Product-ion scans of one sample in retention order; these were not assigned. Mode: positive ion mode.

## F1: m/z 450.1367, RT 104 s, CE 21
450.1363 / 1000
339.0689 / 448
245.0268 / 219
60.0825 / 142
60.0809 / 918

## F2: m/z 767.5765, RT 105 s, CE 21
608.5642 / 463
606.5698 / 1000
604.5712 / 221
522.6066 / 207
490.6514 / 275
488.6552 / 228
423.7392 / 208
394.3585 / 202
382.9023 / 198
202.0896 / 315

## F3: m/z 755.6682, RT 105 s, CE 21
724.8770 / 609
568.5834 / 661
487.2407 / 602
472.9699 / 654
437.9068 / 641
232.9157 / 643
200.9641 / 595
153.8481 / 533
125.1661 / 560
80.9480 / 1000

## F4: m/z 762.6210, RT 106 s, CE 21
579.2020 / 215
550.6053 / 345
548.6129 / 572
333.3426 / 232
301.0608 / 230
203.0851 / 1000
138.8662 / 209

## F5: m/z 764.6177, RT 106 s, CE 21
560.0421 / 210
550.6053 / 365
434.9590 / 234
394.0984 / 179
302.3191 / 190
203.0855 / 1000
140.8933 / 175

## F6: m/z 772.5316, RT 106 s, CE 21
695.5663 / 249
666.5244 / 1000
664.5281 / 774
548.6125 / 259
432.6924 / 477
430.6963 / 402
374.7369 / 231
329.3185 / 223
256.8212 / 225
221.0840 / 223

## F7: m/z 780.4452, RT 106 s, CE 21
780.4454 / 1000
548.6097 / 95
546.6128 / 111
490.6527 / 83
488.6565 / 129
432.6937 / 98
430.6968 / 215
372.7380 / 121
256.8209 / 183
254.8243 / 108

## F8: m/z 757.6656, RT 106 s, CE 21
503.1086 / 409
429.0885 / 458
415.0362 / 544
359.0288 / 615
355.0701 / 350
341.0186 / 270
299.0618 / 1000
281.0513 / 637
239.0950 / 392
221.0843 / 318

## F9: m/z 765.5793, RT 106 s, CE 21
695.3367 / 260
606.5703 / 1000
604.5720 / 750
498.0985 / 282
488.6536 / 621
428.6982 / 339
222.0421 / 273
192.0098 / 306
82.0308 / 265

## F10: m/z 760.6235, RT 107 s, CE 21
548.6116 / 738
546.6155 / 751
505.1080 / 622
431.0859 / 543
361.0268 / 653
359.0290 / 473
301.0578 / 494
300.0618 / 514
299.0619 / 1000
281.0507 / 508

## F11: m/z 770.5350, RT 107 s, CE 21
664.5268 / 1000
662.5311 / 298
621.9689 / 269
548.6109 / 370
546.6101 / 328
488.6561 / 241
460.9454 / 220
430.6939 / 263
231.1754 / 241
80.9480 / 240

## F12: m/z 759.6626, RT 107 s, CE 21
504.1078 / 294
430.0899 / 483
429.0900 / 314
359.0293 / 395
355.0705 / 338
300.0617 / 490
299.0613 / 1000
281.0516 / 482
221.0850 / 366
149.0450 / 315

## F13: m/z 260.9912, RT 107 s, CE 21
260.9907 / 604
247.0473 / 859
215.1418 / 420
117.0121 / 437
82.9448 / 1000
80.9478 / 710

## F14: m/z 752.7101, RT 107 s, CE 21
465.1528 / 969
452.1151 / 1000
255.2190 / 865
251.1369 / 891

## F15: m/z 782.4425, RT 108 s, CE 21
782.4421 / 1000
666.5256 / 80
548.6088 / 156
490.6511 / 153
432.6928 / 182
430.6966 / 125
374.7351 / 93
372.7377 / 122
256.8204 / 165
254.8239 / 81

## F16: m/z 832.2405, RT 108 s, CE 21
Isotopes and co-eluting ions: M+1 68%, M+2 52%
832.2407 / 1000
558.6395 / 52
355.0694 / 444
353.8125 / 54
341.0193 / 70
299.0612 / 202
285.0092 / 53
281.0511 / 86
239.0957 / 92
221.0847 / 134

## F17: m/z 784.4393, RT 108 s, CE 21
784.4382 / 1000
550.6060 / 103
434.6926 / 102
432.6933 / 205
430.6992 / 94
374.7359 / 136
314.7796 / 101
258.8181 / 106
256.8208 / 184
203.0864 / 185

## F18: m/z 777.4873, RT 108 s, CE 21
724.4839 / 1000
722.4866 / 187
620.3528 / 141
490.6537 / 236
439.7336 / 141
407.6583 / 155
374.7368 / 221
372.7388 / 203
256.8213 / 343
254.8243 / 192

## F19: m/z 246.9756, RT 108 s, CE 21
233.0313 / 1000
215.0219 / 114
125.0599 / 126
60.9725 / 102

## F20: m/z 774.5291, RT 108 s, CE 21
722.4886 / 578
678.3920 / 382
668.5165 / 874
666.5250 / 1000
548.6102 / 466
478.8821 / 359
434.6904 / 662
432.6932 / 533
135.0670 / 424
109.8786 / 375

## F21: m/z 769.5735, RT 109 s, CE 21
748.5341 / 418
610.5630 / 561
608.5657 / 1000
565.3091 / 446
531.0406 / 441
511.6084 / 442
267.0434 / 427
218.1830 / 420
150.9966 / 405
80.9478 / 535

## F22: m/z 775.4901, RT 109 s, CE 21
722.4845 / 1000
488.6570 / 394
430.6967 / 277
428.6982 / 296
372.7389 / 378
329.8305 / 269
301.8790 / 263
198.8633 / 294
193.9748 / 264
141.9163 / 313

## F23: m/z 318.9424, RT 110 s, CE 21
318.9424 / 62
305.0173 / 1000
291.0018 / 45
287.0063 / 71
276.9865 / 72
275.0068 / 398
256.9962 / 55

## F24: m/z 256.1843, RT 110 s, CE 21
256.1841 / 1000
203.0855 / 125
198.8627 / 78
196.8649 / 29
194.0092 / 120
140.9037 / 71
138.9063 / 66
82.9449 / 133
80.9478 / 323
68.8923 / 17

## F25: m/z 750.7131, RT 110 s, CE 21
491.2337 / 776
392.0924 / 693
282.3542 / 923
240.2506 / 831
189.8896 / 839
101.0992 / 753
80.9477 / 1000

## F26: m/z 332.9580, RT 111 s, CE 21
332.9581 / 343
309.0114 / 111
305.0174 / 152
303.0378 / 83
294.9977 / 54
291.0018 / 1000
276.9861 / 615
275.0069 / 148
272.9921 / 51
203.0850 / 129

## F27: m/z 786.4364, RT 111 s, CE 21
786.4371 / 1000
735.1616 / 98
680.5073 / 121
552.6050 / 133
434.6913 / 212
432.6927 / 195
400.8588 / 114
374.7349 / 134
258.8178 / 230
82.9451 / 97

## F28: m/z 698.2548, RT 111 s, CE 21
698.2547 / 1000
369.1210 / 249
299.0613 / 225
295.1041 / 231
239.0953 / 227
225.0436 / 210
221.0848 / 495
203.0849 / 976
149.0453 / 205
80.9480 / 188

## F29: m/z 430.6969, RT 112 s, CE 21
314.7779 / 57
274.0988 / 1000
273.0917 / 120
256.8202 / 75
213.0911 / 106
198.8625 / 72
196.8651 / 106
181.0650 / 182
98.9840 / 79
80.9479 / 198

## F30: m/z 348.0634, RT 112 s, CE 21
348.0650 / 917
324.0295 / 88
310.0115 / 117
306.0178 / 1000
305.0173 / 184
292.9983 / 92
292.0020 / 911
291.0015 / 240
273.9916 / 117
260.9906 / 82

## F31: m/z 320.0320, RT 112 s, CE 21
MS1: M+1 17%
320.0334 / 921
306.0180 / 1000
305.0179 / 112
292.8999 / 45
292.0005 / 44
288.0081 / 44
277.0041 / 53
276.0065 / 404
275.0075 / 58
257.9966 / 63

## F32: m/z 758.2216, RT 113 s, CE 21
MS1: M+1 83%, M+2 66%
758.2219 / 1000
503.1067 / 84
429.0901 / 126
415.0373 / 140
359.0290 / 179
355.0702 / 110
299.0618 / 334
281.0515 / 109
239.0952 / 87
203.0855 / 144

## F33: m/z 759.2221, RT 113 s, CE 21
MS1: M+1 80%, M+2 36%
759.2219 / 1000
504.1073 / 107
430.0892 / 102
415.0374 / 73
360.0284 / 84
355.0699 / 101
300.0624 / 120
299.0625 / 169
281.0511 / 132
221.0840 / 71

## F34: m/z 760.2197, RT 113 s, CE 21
760.2202 / 1000
505.1049 / 51
417.0355 / 71
415.0372 / 46
359.0287 / 51
301.0587 / 81
300.0617 / 87
299.0619 / 128
281.0512 / 66
203.0854 / 161

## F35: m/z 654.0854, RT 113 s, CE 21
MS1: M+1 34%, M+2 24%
638.7088 / 714
498.9327 / 1000
386.2382 / 894
180.2094 / 759
76.0494 / 660

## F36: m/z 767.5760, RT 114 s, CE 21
608.5663 / 292
606.5703 / 331
537.9977 / 147
286.9541 / 155
263.0700 / 136
252.1474 / 171
203.0855 / 1000
150.9005 / 176

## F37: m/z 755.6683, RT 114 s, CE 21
500.5130 / 989
277.0744 / 893
212.5286 / 875
183.2188 / 777
160.5118 / 866
153.6115 / 1000
127.3777 / 942
89.7378 / 826

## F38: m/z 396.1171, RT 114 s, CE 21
384.2740 / 1000
282.9041 / 797
152.9844 / 800
122.9544 / 837
86.9184 / 842

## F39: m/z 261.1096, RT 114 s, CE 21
261.1098 / 1000
247.0474 / 33
203.0857 / 143
170.1538 / 23
157.8305 / 26
93.1050 / 21

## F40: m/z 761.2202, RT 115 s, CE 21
761.2197 / 1000
616.9026 / 89
600.7985 / 106
361.0242 / 88
299.0620 / 150
295.1073 / 87
280.9260 / 98
203.0850 / 573
184.0731 / 89
155.9962 / 96

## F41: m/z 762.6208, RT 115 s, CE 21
548.6108 / 274
457.9895 / 156
424.7810 / 174
203.0857 / 1000
81.9194 / 168

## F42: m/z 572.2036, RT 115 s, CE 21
245.8095 / 616
186.1707 / 664
102.1277 / 1000
75.9170 / 687

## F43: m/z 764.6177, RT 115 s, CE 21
578.6993 / 736
550.1970 / 661
491.5274 / 626
442.2141 / 662
288.1317 / 673
191.8820 / 577
109.8931 / 649
102.1278 / 1000

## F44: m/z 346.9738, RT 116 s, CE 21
346.9736 / 225
323.0278 / 46
309.0115 / 72
305.0174 / 1000
291.0018 / 908
287.0063 / 29
276.9860 / 48
275.0070 / 44
272.9906 / 77
260.9912 / 93

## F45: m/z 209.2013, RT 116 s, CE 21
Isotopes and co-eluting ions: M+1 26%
209.2012 / 1000
191.1432 / 33
177.0542 / 27
153.0555 / 21
149.0235 / 42
139.1833 / 18
80.9480 / 27

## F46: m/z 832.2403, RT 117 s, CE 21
832.2397 / 1000
429.0887 / 157
415.0358 / 134
359.0294 / 133
355.0698 / 777
299.0620 / 179
281.0519 / 128
239.0947 / 124
221.0848 / 193
149.0452 / 71

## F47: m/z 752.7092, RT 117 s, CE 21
525.8623 / 889
490.0863 / 804
361.4230 / 853
347.1729 / 966
183.7862 / 1000

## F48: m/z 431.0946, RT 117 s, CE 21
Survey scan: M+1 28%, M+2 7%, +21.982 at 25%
431.0944 / 1000
320.9177 / 9
314.7797 / 10
274.0986 / 213
273.0910 / 24
257.0970 / 14
181.0646 / 43
98.9842 / 25
82.9448 / 10
80.9478 / 28

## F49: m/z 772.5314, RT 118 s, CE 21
718.6804 / 290
666.5225 / 1000
664.5297 / 527
308.2423 / 274
299.0618 / 358
239.0948 / 349
133.0765 / 306
106.9055 / 312
84.8681 / 285
80.9477 / 313

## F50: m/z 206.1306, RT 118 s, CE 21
206.1305 / 1000
170.1541 / 52
150.0272 / 42
139.9850 / 23
135.1168 / 59
116.0528 / 37
91.0003 / 26
88.9444 / 28
69.0699 / 39

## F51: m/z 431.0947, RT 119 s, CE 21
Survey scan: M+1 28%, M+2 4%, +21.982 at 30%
314.7800 / 169
275.1024 / 1000
274.0973 / 463
258.8187 / 163
199.2322 / 144
198.8615 / 257
134.8643 / 162
82.9449 / 229
80.9479 / 258
72.0155 / 150

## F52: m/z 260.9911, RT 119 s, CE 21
260.9908 / 529
247.0481 / 1000
152.0671 / 407
84.0260 / 368
82.9450 / 539

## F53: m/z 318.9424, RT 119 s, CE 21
318.9423 / 82
305.0174 / 1000
293.0179 / 20
291.0024 / 45
287.0067 / 64
276.9861 / 58
275.0070 / 394
260.9915 / 23
256.9965 / 60

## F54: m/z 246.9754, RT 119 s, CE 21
233.0310 / 1000
203.0850 / 658
203.0213 / 150
127.8432 / 106

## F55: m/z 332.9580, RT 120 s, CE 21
332.9581 / 424
309.0125 / 95
305.0175 / 274
303.0383 / 118
294.9962 / 62
291.0020 / 1000
276.9863 / 632
275.0072 / 324
260.9911 / 57
246.9754 / 70

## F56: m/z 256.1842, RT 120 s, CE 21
256.1842 / 1000
198.8623 / 70
194.0092 / 152
138.9066 / 29
82.9449 / 58
80.9479 / 209

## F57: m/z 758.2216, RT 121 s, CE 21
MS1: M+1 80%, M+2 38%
758.2213 / 1000
503.1065 / 102
429.0891 / 99
415.0358 / 107
359.0289 / 146
355.0701 / 125
299.0619 / 320
281.0503 / 96
239.0951 / 48
221.0842 / 48

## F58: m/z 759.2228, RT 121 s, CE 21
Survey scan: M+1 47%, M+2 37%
759.2220 / 1000
504.1093 / 109
430.0915 / 63
416.0373 / 91
359.0283 / 67
356.0704 / 84
355.0699 / 70
300.0628 / 80
299.0615 / 190
281.0508 / 91

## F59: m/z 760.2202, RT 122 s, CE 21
760.2203 / 1000
590.9234 / 69
505.1061 / 53
431.0882 / 50
417.0338 / 61
301.0590 / 89
300.0631 / 53
299.0618 / 135
281.0505 / 92
202.0896 / 55

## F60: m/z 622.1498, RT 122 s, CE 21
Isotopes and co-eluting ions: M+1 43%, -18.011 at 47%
536.2415 / 168
424.9517 / 344
203.0857 / 1000
88.0754 / 155
82.1153 / 163
80.9476 / 221
73.9238 / 219

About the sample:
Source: Homo sapiens; human cytomegalovirus
MS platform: Thermo Orbitrap Exploris 240
Preparation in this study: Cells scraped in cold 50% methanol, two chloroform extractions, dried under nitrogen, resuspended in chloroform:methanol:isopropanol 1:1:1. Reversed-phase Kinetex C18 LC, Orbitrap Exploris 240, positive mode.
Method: positive mode, reversed phase C18
Strain: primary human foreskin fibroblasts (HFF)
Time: 72 hours post infection
Material: cultured primary fibroblast cells
Dose: 100 ug/mL
Treatment: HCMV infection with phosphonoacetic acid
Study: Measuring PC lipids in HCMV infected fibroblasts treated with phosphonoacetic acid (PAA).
